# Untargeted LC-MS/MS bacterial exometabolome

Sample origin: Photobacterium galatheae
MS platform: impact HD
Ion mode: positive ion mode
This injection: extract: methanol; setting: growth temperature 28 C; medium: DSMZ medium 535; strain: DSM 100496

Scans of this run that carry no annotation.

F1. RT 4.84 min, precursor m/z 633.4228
DOMINANT [50-100%]: 318.1913, 290.1941, 120.0407
MAJOR [15-50%]: 319.1948, 431.2819, 291.1975, 185.0993, 203.1123
MINOR [4-15%]: 86.0488, 157.1002, 316.2079, 132.0644, 121.0441, 432.2866, 272.1809
TRACE [0-4%]: 502.3232, 186.1024, 320.1968, 292.1999

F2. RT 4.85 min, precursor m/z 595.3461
DOMINANT [50-100%]: 595.3455
MAJOR [15-50%]: 482.2572
MINOR [4-15%]: 593.3323, 483.2592, 411.2173
TRACE [0-4%]: 480.2448, 365.2081, 436.2502, 484.2603, 412.2179, 481.2662, 298.1239, 284.2040, 338.1890, 464.2486, 256.2063, 86.0488, 434.2338, 398.1578

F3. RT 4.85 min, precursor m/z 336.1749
DOMINANT [50-100%]: 331.1192, 336.1753, 86.0488, 263.0493
MAJOR [15-50%]: 238.0525, 224.0762, 272.1094, 175.0427, 110.0283, 281.1155, 220.0403, 313.1078, 120.0403, 245.0379, 332.1204, 236.0379, 244.1443
MINOR [4-15%]: 233.0807, 258.1130, 249.1088, 230.1068, 277.0883

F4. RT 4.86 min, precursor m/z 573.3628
DOMINANT [50-100%]: 276.1409, 248.1426, 120.0404, 389.2332
MAJOR [15-50%]: 230.1307, 432.2771, 290.1581, 258.1289, 86.0495, 460.2740, 259.1611, 277.1436, 262.1606, 287.1583, 157.1000
MINOR [4-15%]: 390.2373, 361.2368, 185.0997, 545.3649, 188.1151, 244.1470, 203.1133

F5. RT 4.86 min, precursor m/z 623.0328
DOMINANT [50-100%]: 623.0324, 540.0030
MAJOR [15-50%]: 477.9839, 558.0137, 475.9874
MINOR [4-15%]: 393.9632, 455.9820, 541.0075, 415.9636, 413.9670, 621.4222, 331.9393, 514.2844, 353.9414, 351.9466, 120.0421, 289.9252, 512.2697, 508.3349, 543.2448, 333.9318
TRACE [0-4%]: 457.9738

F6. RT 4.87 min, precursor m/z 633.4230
DOMINANT [50-100%]: 120.0407, 290.1940, 318.1915
MAJOR [15-50%]: 291.1977, 319.1952, 431.2831, 203.1120, 185.0995, 86.0487
MINOR [4-15%]: 157.1003, 121.0442, 132.0643, 316.2086, 432.2857, 272.1820
TRACE [0-4%]: 502.3241, 233.1420, 204.1153, 292.2007, 320.1973

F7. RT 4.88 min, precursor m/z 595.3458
DOMINANT [50-100%]: 595.3458
MAJOR [15-50%]: 482.2571
MINOR [4-15%]: 483.2594
TRACE [0-4%]: 496.2744, 379.2248, 425.2350, 484.2634, 497.2746, 411.2167, 436.2496, 497.2318, 593.3352, 324.1736, 380.2295

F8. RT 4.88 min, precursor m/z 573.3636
DOMINANT [50-100%]: 290.1578, 262.1602, 120.0407
MAJOR [15-50%]: 244.1478, 291.1577, 432.2784, 245.1447, 403.2496, 460.2750, 86.0489, 273.1434, 272.1450, 263.1637
MINOR [4-15%]: 143.0821, 171.0815, 545.3689, 404.2505, 125.0564, 433.2823, 276.1394, 461.2775, 189.0947

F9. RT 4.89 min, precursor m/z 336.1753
DOMINANT [50-100%]: 336.1751, 331.1226, 110.0287, 263.0518, 86.0492, 175.0427
MAJOR [15-50%]: 291.1256, 282.1248, 129.0641, 272.1073, 147.0797, 244.1398, 70.0133, 317.2408, 332.1182, 120.0402, 238.0528, 224.0768, 226.1054, 166.0356, 131.0109, 281.1171

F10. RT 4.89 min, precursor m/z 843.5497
DOMINANT [50-100%]: 310.2222, 282.2251, 393.2659
MAJOR [15-50%]: 534.3113, 272.1057, 480.3032, 581.3546, 411.2760, 563.3398, 245.1636, 734.4356, 433.2605, 284.1428, 215.1140, 694.4394, 595.3472, 385.1964, 311.2253, 535.3158, 171.0449, 187.1152, 290.1170

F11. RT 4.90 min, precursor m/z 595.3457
DOMINANT [50-100%]: 595.3453
MAJOR [15-50%]: 482.2569
MINOR [4-15%]: 483.2609
TRACE [0-4%]: 496.2751, 379.2231, 411.2171, 425.2341, 593.3331, 484.2616, 497.2741, 365.2051, 324.1762, 481.2755, 436.2504, 497.2301, 464.2452, 412.2188

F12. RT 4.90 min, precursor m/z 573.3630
DOMINANT [50-100%]: 290.1578, 120.0408, 262.1600
MAJOR [15-50%]: 244.1480, 432.2776, 245.1444, 291.1578, 403.2492, 273.1419, 272.1445, 460.2737, 86.0486, 263.1634
MINOR [4-15%]: 389.2326, 276.1411, 433.2822, 143.0822, 171.0816, 125.0563, 404.2501, 248.1438, 188.1150

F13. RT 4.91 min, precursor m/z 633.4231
DOMINANT [50-100%]: 318.1910, 290.1935, 120.0407
MAJOR [15-50%]: 431.2828, 319.1942, 185.0996, 203.1124, 291.1971
MINOR [4-15%]: 157.1006, 86.0491, 316.2076, 432.2845, 121.0438, 132.0636, 272.1827, 502.3221
TRACE [0-4%]: 320.1981, 631.3836, 233.1434

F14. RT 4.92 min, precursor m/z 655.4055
DOMINANT [50-100%]: 655.4052
MAJOR [15-50%]: 542.3165
MINOR [4-15%]: 543.3189, 595.3445, 471.2770
TRACE [0-4%]: 414.1887, 527.2823, 496.3101, 596.3474, 472.2802, 425.2693, 544.3230, 524.3103, 497.3095, 415.1946, 637.3944, 343.1485, 528.2781, 318.1902

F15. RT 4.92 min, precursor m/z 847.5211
DOMINANT [50-100%]: 847.5203
MINOR [4-15%]: 734.4354
TRACE [0-4%]: 310.2218, 282.2243, 272.1076, 245.1653, 595.3396, 311.2250, 735.4402, 534.3120, 393.2654, 535.3138, 481.3010, 695.4468, 677.3841, 215.1099, 411.2782, 564.3442, 86.0497, 582.3591, 563.3393, 688.4280

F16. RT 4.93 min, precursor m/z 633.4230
DOMINANT [50-100%]: 120.0406, 290.1944, 318.1915
MAJOR [15-50%]: 291.1983, 203.1124, 185.0999, 431.2841, 319.1943
MINOR [4-15%]: 157.1003, 86.0489, 121.0439, 132.0645, 432.2864, 316.2068, 272.1815
TRACE [0-4%]: 320.1980, 502.3239, 292.2035, 158.1027, 204.1143, 233.1426, 153.0936

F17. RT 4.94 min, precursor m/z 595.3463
DOMINANT [50-100%]: 595.3456
MAJOR [15-50%]: 482.2572
MINOR [4-15%]: 483.2599
TRACE [0-4%]: 496.2737, 379.2235, 425.2333, 497.2778, 411.2153, 436.2535, 593.3287, 384.1396, 324.1796, 484.2693, 365.2108, 464.2448, 426.2339, 481.2718, 549.3395

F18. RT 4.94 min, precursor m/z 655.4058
DOMINANT [50-100%]: 655.4041
MAJOR [15-50%]: 542.3183, 595.3467
MINOR [4-15%]: 543.3196, 471.2775, 596.3493, 414.1891
TRACE [0-4%]: 425.2688, 244.1091, 527.2835, 472.2795, 496.3025, 544.3282, 338.0966, 343.1510, 337.0952, 597.3495, 482.2609, 637.3881, 358.1822, 528.2794, 453.2695

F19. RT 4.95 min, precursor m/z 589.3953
DOMINANT [50-100%]: 120.0412, 274.1609, 86.0489
MAJOR [15-50%]: 246.1631, 387.2515, 290.1577, 203.1118, 262.1597, 185.1002
MINOR [4-15%]: 403.2491, 132.0650, 157.0993, 432.2754, 460.2814, 245.1461, 247.1691, 275.1655, 545.3657, 244.1474, 121.0449, 388.2562, 291.1574

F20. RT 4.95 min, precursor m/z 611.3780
DOMINANT [50-100%]: 611.3776, 498.2897
MAJOR [15-50%]: 499.2913, 609.3581
MINOR [4-15%]: 427.2463, 500.2907, 428.2513
TRACE [0-4%]: 496.2735, 452.2775, 581.3684, 338.1922, 381.2367, 314.1582, 296.1401, 497.2739, 425.2330, 337.0926, 86.0517, 276.1788, 136.9414, 429.2675, 480.2669

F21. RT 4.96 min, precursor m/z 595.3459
DOMINANT [50-100%]: 595.3468
MAJOR [15-50%]: 482.2573
MINOR [4-15%]: 483.2611
TRACE [0-4%]: 425.2374, 496.2728, 379.2271, 411.2199, 497.2771, 484.2620, 436.2479, 497.2360, 481.2785, 380.2298, 294.1284, 324.1696, 384.1426

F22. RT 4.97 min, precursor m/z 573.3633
DOMINANT [50-100%]: 290.1579, 262.1598, 120.0405
MAJOR [15-50%]: 244.1477, 403.2516, 291.1596, 86.0481, 432.2772, 245.1474, 272.1469, 273.1425, 263.1621, 460.2719
MINOR [4-15%]: 143.0833, 404.2518, 223.1290, 251.1285, 125.0569, 545.3655, 211.1550, 183.1200, 433.2852

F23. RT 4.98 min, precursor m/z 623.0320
DOMINANT [50-100%]: 623.0323, 540.0021
MAJOR [15-50%]: 477.9831, 558.0146, 475.9884
MINOR [4-15%]: 393.9610, 413.9675, 455.9800, 415.9634, 541.0096, 331.9397, 351.9482, 478.9819, 559.0179, 456.9877
TRACE [0-4%]: 287.9312, 353.9440, 493.9980, 457.9789

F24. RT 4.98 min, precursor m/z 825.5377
DOMINANT [50-100%]: 395.2787, 284.2413, 282.2256, 393.2638, 86.0495, 310.2228, 312.2367, 245.1640
MAJOR [15-50%]: 284.1432, 385.1997, 254.0936, 563.3461, 272.1049, 367.1856, 464.3089, 565.3600, 394.2722, 397.2327, 396.2854, 433.2582, 482.3239, 499.2779

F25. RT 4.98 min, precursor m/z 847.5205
DOMINANT [50-100%]: 847.5209
MAJOR [15-50%]: 534.3093, 312.2388, 284.2417, 272.1039, 583.3676, 215.1143, 482.3193, 433.2601, 245.1635, 565.3584, 413.2945, 696.4534, 284.1417
MINOR [4-15%]: 86.0502, 395.2824, 601.3783, 254.0901, 313.2414, 290.1183, 736.4510, 827.5466

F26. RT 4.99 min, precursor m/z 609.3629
DOMINANT [50-100%]: 609.3624
MAJOR [15-50%]: 496.2737
MINOR [4-15%]: 497.2774, 425.2336
TRACE [0-4%]: 498.2855, 450.2663, 379.2249, 426.2387, 499.2934, 495.2932, 478.2607, 427.2477, 511.2519, 120.0405, 451.2683, 312.1375, 262.1591

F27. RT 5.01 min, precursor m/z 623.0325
DOMINANT [50-100%]: 623.0312, 540.0042
MAJOR [15-50%]: 477.9838, 558.0144, 393.9631
MINOR [4-15%]: 475.9884, 455.9818, 413.9693, 541.0081, 331.9417, 415.9620, 351.9447, 353.9412, 289.9239, 478.9862
TRACE [0-4%]: 514.2868

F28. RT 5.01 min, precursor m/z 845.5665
DOMINANT [50-100%]: 312.2379, 284.2399, 534.3118, 395.2823
MAJOR [15-50%]: 272.1053, 413.2939, 583.3723, 565.3548, 433.2591, 696.4576, 736.4494, 245.1646, 482.3164, 215.1138, 609.3628, 284.1432, 86.0496, 385.1995, 464.3045, 403.2106, 290.1187, 498.2870

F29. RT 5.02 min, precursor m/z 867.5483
DOMINANT [50-100%]: 867.5486
MAJOR [15-50%]: 609.3622
MINOR [4-15%]: 865.5277, 610.3688, 827.4922, 754.4601, 797.4781
TRACE [0-4%]: 828.5010, 709.3432, 611.3615, 755.4767, 823.5023, 841.5051, 849.5319, 631.3510, 635.3030, 710.3475, 809.4778, 474.2879, 791.4667, 665.3271, 595.3578

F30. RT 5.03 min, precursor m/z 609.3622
DOMINANT [50-100%]: 609.3625
MAJOR [15-50%]: 496.2739
MINOR [4-15%]: 497.2769, 425.2334
TRACE [0-4%]: 450.2658, 379.2247, 426.2366, 498.2801, 495.2899, 312.1418, 451.2689, 478.2621, 511.2486, 338.1922, 380.2284

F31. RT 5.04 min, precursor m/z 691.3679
DOMINANT [50-100%]: 364.1493, 631.3451, 468.2779
MAJOR [15-50%]: 609.3633, 368.1824, 632.3475, 533.2321, 365.1523, 469.2809
MINOR [4-15%]: 610.3640, 534.2361, 369.1869, 549.4843, 633.3514
TRACE [0-4%]: 464.2444, 470.2827, 531.2541, 611.3675, 496.2768, 366.1558

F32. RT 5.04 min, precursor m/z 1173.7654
DOMINANT [50-100%]: 587.3792, 474.2909
MAJOR [15-50%]: 403.2499, 588.3826, 559.3837, 475.2942, 290.1577
MINOR [4-15%]: 316.2081, 404.2529, 446.2946, 560.3868, 272.1456, 385.2383, 185.0991, 589.3853, 456.2796, 476.2966
TRACE [0-4%]: 262.1595, 291.1612, 203.1125, 287.1590, 244.1486

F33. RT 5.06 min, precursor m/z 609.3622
DOMINANT [50-100%]: 609.3626
MAJOR [15-50%]: 496.2738
MINOR [4-15%]: 497.2770, 425.2331
TRACE [0-4%]: 379.2252, 450.2657, 426.2363, 498.2787, 495.2897, 312.1421, 478.2628, 511.2491, 338.1920, 451.2680

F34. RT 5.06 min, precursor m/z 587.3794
DOMINANT [50-100%]: 290.1578, 262.1602, 403.2507, 120.0408
MAJOR [15-50%]: 244.1480, 272.1457, 259.1604, 446.2953, 291.1615, 474.2910, 86.0490, 287.1580, 157.1000
MINOR [4-15%]: 404.2540, 185.0993, 375.2531, 203.1130, 263.1631, 559.3840, 125.0569, 188.1148, 245.1515

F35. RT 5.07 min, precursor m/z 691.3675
DOMINANT [50-100%]: 364.1492, 468.2776, 631.3454
MAJOR [15-50%]: 609.3623, 368.1839, 533.2324, 632.3499, 365.1509, 469.2812, 610.3659
MINOR [4-15%]: 549.4865, 534.2340, 369.1862, 633.3533
TRACE [0-4%]: 531.2529, 550.4908, 470.2822, 496.2765, 464.2463, 575.3795, 366.1547

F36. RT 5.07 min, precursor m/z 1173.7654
DOMINANT [50-100%]: 587.3790, 474.2908
MAJOR [15-50%]: 403.2496, 588.3830, 559.3835, 475.2925, 290.1582, 609.3636, 316.2076
MINOR [4-15%]: 404.2538, 446.2939, 185.1010, 272.1445, 610.3667, 560.3867, 385.2380, 589.3876, 291.1615, 631.3433, 476.2953, 262.1602
TRACE [0-4%]: 575.3776

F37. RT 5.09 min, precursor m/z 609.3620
DOMINANT [50-100%]: 609.3625
MAJOR [15-50%]: 496.2742
MINOR [4-15%]: 497.2776, 425.2328
TRACE [0-4%]: 450.2663, 379.2248, 426.2375, 498.2791, 312.1418, 511.2480, 495.2892, 451.2696, 338.1911

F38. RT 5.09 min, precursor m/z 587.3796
DOMINANT [50-100%]: 290.1578, 262.1603, 403.2506
MAJOR [15-50%]: 120.0408, 244.1479, 272.1456, 259.1603, 446.2955, 291.1613, 474.2911, 86.0488, 287.1577
MINOR [4-15%]: 404.2527, 185.0995, 157.1004, 263.1633, 375.2537, 203.1121, 559.3832, 125.0572, 305.1699, 188.1149

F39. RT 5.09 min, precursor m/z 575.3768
DOMINANT [50-100%]: 575.3763
MAJOR [15-50%]: 462.2878
MINOR [4-15%]: 463.2924, 391.2461
TRACE [0-4%]: 251.1293, 223.1309, 211.1202, 345.2343, 416.2794, 392.2491, 183.1168, 364.1700, 346.2414, 225.0965, 110.0293, 326.1940, 461.2996, 444.2712, 116.0300

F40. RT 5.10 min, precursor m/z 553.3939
DOMINANT [50-100%]: 256.1715, 228.1726
MAJOR [15-50%]: 369.2636, 210.1603, 86.0482, 225.1730, 412.3078, 238.1581, 253.1707, 440.3051, 185.1002, 157.0993, 271.1816
MINOR [4-15%]: 154.1251, 257.1732, 203.1136, 229.1727, 370.2675, 125.0561, 341.2682, 525.4028, 211.1617

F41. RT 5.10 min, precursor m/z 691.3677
DOMINANT [50-100%]: 364.1487, 631.3445, 468.2773
MAJOR [15-50%]: 609.3624, 368.1833, 632.3456, 533.2311, 365.1508, 469.2813, 610.3656
MINOR [4-15%]: 549.4855, 534.2331, 369.1859, 633.3484
TRACE [0-4%]: 464.2436, 531.2521, 550.4900, 366.1546, 496.2698, 470.2836, 611.3663, 465.2453

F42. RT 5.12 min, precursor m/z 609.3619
DOMINANT [50-100%]: 609.3622
MAJOR [15-50%]: 496.2735
MINOR [4-15%]: 497.2763, 425.2332
TRACE [0-4%]: 450.2635, 379.2245, 426.2359, 498.2795, 495.2894, 312.1407, 451.2701, 478.2592, 380.2275, 511.2477

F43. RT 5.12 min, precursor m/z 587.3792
DOMINANT [50-100%]: 290.1576, 262.1597, 120.0407
MAJOR [15-50%]: 403.2503, 244.1474, 272.1454, 259.1599, 86.0492, 446.2950, 291.1608, 157.1001, 474.2904, 287.1575, 185.0991, 404.2546
MINOR [4-15%]: 188.1148, 125.0565, 263.1632, 375.2532, 305.1696, 203.1121, 245.1509

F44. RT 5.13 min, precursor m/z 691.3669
DOMINANT [50-100%]: 364.1482, 631.3427, 468.2767, 549.4850
MAJOR [15-50%]: 609.3615, 368.1827, 632.3489, 533.2305, 365.1532, 469.2793, 550.4883
MINOR [4-15%]: 610.3631, 369.1860, 534.2341, 280.2418, 464.2427, 470.2787, 633.3536
TRACE [0-4%]: 366.1534, 551.4915, 428.2124, 311.2386

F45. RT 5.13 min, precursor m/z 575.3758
DOMINANT [50-100%]: 575.3764
MAJOR [15-50%]: 462.2871
MINOR [4-15%]: 463.2892, 391.2456
TRACE [0-4%]: 223.1318, 345.2381, 211.1179, 416.2778, 183.1184, 251.1281, 461.3012, 464.2930, 392.2529, 326.1905, 110.0287, 133.0471, 444.2750, 477.2643, 348.1788, 362.1895, 417.2841, 229.1369

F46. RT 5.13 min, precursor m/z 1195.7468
DOMINANT [50-100%]: 609.3615
MAJOR [15-50%]: 610.3665
MINOR [4-15%]: 611.3694, 821.5078, 822.4976, 575.3721
TRACE [0-4%]: 823.5017, 623.3674, 612.3734, 575.5045, 869.5242

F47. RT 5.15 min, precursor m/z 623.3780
DOMINANT [50-100%]: 623.3778
MAJOR [15-50%]: 510.2891
MINOR [4-15%]: 540.0032, 511.2918, 439.2498
TRACE [0-4%]: 477.9830, 558.0120, 475.9868, 393.9605, 455.9823, 440.2534, 464.2833, 512.2964, 413.9662, 415.9644, 393.2410, 541.0054, 331.9377, 351.9466, 457.9784, 509.3067, 492.2755

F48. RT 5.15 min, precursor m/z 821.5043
DOMINANT [50-100%]: 821.5059
TRACE [0-4%]: 708.4175, 623.3753, 709.4207, 693.3775, 624.3810, 803.4858, 455.2430, 419.2264, 694.3729

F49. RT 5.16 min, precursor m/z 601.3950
DOMINANT [50-100%]: 304.1746, 120.0405, 417.2664, 276.1769
MAJOR [15-50%]: 258.1651, 286.1626, 305.1756, 259.1619, 460.3113, 488.3067, 287.1595, 157.1004, 86.0488, 418.2682, 185.1003
MINOR [4-15%]: 203.1127, 573.3988, 277.1806, 389.2699, 139.0752, 188.1149, 399.2545

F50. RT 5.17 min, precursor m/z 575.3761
DOMINANT [50-100%]: 575.3770
MAJOR [15-50%]: 462.2874, 223.1341
MINOR [4-15%]: 463.2926, 211.1188, 251.1287, 391.2463, 326.1910, 183.1184, 573.3054, 345.2394, 229.1315, 110.0271
TRACE [0-4%]: 234.1270, 416.2813, 392.2520, 120.0397, 461.2694, 314.1580, 363.1583, 212.1247, 251.1006

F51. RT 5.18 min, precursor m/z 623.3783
DOMINANT [50-100%]: 623.3782
MAJOR [15-50%]: 510.2896
MINOR [4-15%]: 511.2939, 540.0024, 439.2495
TRACE [0-4%]: 477.9811, 558.0128, 475.9906, 464.2817, 393.2420, 440.2533, 393.9590, 455.9796, 512.2962, 413.9696, 541.0039, 509.3053, 331.9408, 326.1595, 415.9630, 398.1584, 421.2378

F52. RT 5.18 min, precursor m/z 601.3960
DOMINANT [50-100%]: 304.1747, 276.1775
MAJOR [15-50%]: 120.0406, 417.2668, 258.1653, 305.1766, 286.1626, 259.1625, 460.3113, 86.0491, 287.1598, 488.3073, 157.1003
MINOR [4-15%]: 418.2693, 185.0991, 389.2705, 573.3990, 203.1118, 277.1804, 188.1146, 399.2540, 489.3084

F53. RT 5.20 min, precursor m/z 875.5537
DOMINANT [50-100%]: 875.5532
MINOR [4-15%]: 623.3765, 624.3812, 762.4603
TRACE [0-4%]: 821.5041, 763.4647, 338.2539, 769.4542, 744.4621, 245.1658, 311.2587, 421.2933, 310.2632, 440.3098, 835.5652, 538.2968, 339.2622, 858.5366, 764.4455, 268.9831, 534.3161, 591.3649

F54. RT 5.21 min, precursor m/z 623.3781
DOMINANT [50-100%]: 623.3787
MAJOR [15-50%]: 510.2899
MINOR [4-15%]: 540.0024, 511.2927, 439.2500
TRACE [0-4%]: 477.9840, 558.0126, 393.9619, 475.9873, 393.2416, 464.2831, 455.9825, 440.2510, 512.2974, 413.9677, 541.0068, 415.9641, 351.9451, 331.9387, 326.1583, 492.2760, 465.2851

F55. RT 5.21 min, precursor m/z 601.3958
DOMINANT [50-100%]: 304.1747, 417.2663, 120.0408
MAJOR [15-50%]: 276.1765, 258.1646, 305.1769, 259.1622, 286.1628, 460.3103, 287.1602, 488.3072, 86.0493
MINOR [4-15%]: 157.0997, 185.0995, 418.2685, 203.1131, 389.2703, 573.4031, 277.1798, 188.1144, 139.0752, 489.3122

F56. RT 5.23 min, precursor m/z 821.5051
DOMINANT [50-100%]: 821.5059
MINOR [4-15%]: 623.3797
TRACE [0-4%]: 624.3805, 228.9592, 760.4944, 734.4713, 693.3823, 708.4135, 363.1655, 589.3832, 518.3205, 649.3629

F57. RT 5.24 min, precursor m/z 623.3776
DOMINANT [50-100%]: 623.3785
MAJOR [15-50%]: 510.2902, 540.0030
MINOR [4-15%]: 477.9833, 511.2934, 558.0151, 439.2505
TRACE [0-4%]: 415.9630, 455.9810, 475.9886, 393.9598, 541.0074, 413.9660, 464.2776, 351.9460, 331.9395, 440.2538, 512.2956, 478.9768, 393.2433, 457.9733, 289.9259

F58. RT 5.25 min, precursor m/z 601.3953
DOMINANT [50-100%]: 304.1748, 276.1765, 120.0412
MAJOR [15-50%]: 258.1647, 417.2648, 305.1756, 259.1631, 286.1627, 488.3099, 460.3111, 287.1610, 86.0489, 185.0988, 157.1002
MINOR [4-15%]: 418.2689, 389.2678, 132.0638, 203.1118, 139.0755, 399.2553, 461.3161, 573.3965

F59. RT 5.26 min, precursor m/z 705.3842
DOMINANT [50-100%]: 364.1483, 645.3636, 482.2968, 563.5008
MAJOR [15-50%]: 623.3769, 646.3690, 368.1829, 533.2325, 624.3805, 564.5008, 483.2917
MINOR [4-15%]: 365.1531, 424.2190, 534.2430, 369.1913, 128.9147, 164.8919, 228.9527, 647.3678, 86.0495, 439.2397, 476.3015

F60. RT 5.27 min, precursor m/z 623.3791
DOMINANT [50-100%]: 623.3778, 540.0029
MAJOR [15-50%]: 510.2899, 477.9843, 558.0140
MINOR [4-15%]: 455.9799, 393.9607, 475.9862, 331.9384, 511.2935, 415.9635, 413.9671, 541.0048, 439.2456
TRACE [0-4%]: 351.9459, 457.9748, 289.9278, 514.2900, 559.0190, 353.9405

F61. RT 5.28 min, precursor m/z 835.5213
DOMINANT [50-100%]: 835.5201
MAJOR [15-50%]: 833.5045
TRACE [0-4%]: 722.4277, 817.5180

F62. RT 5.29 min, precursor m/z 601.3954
DOMINANT [50-100%]: 304.1736, 120.0411, 276.1788
MAJOR [15-50%]: 258.1643, 417.2681, 259.1597, 86.0485, 460.3085, 290.1573, 488.3065, 185.0990, 286.1650, 157.0979, 305.1725, 203.1117, 418.2711, 287.1549, 262.1591, 599.3364
MINOR [4-15%]: 461.3139, 188.1150, 489.3097

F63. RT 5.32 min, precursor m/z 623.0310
DOMINANT [50-100%]: 623.0320, 540.0031
MAJOR [15-50%]: 477.9836, 558.0129, 393.9610, 475.9887
MINOR [4-15%]: 413.9673, 455.9808, 415.9632, 331.9398, 541.0053, 351.9449, 457.9808, 289.9286
TRACE [0-4%]: 353.9453, 291.9189, 514.2890, 333.9391
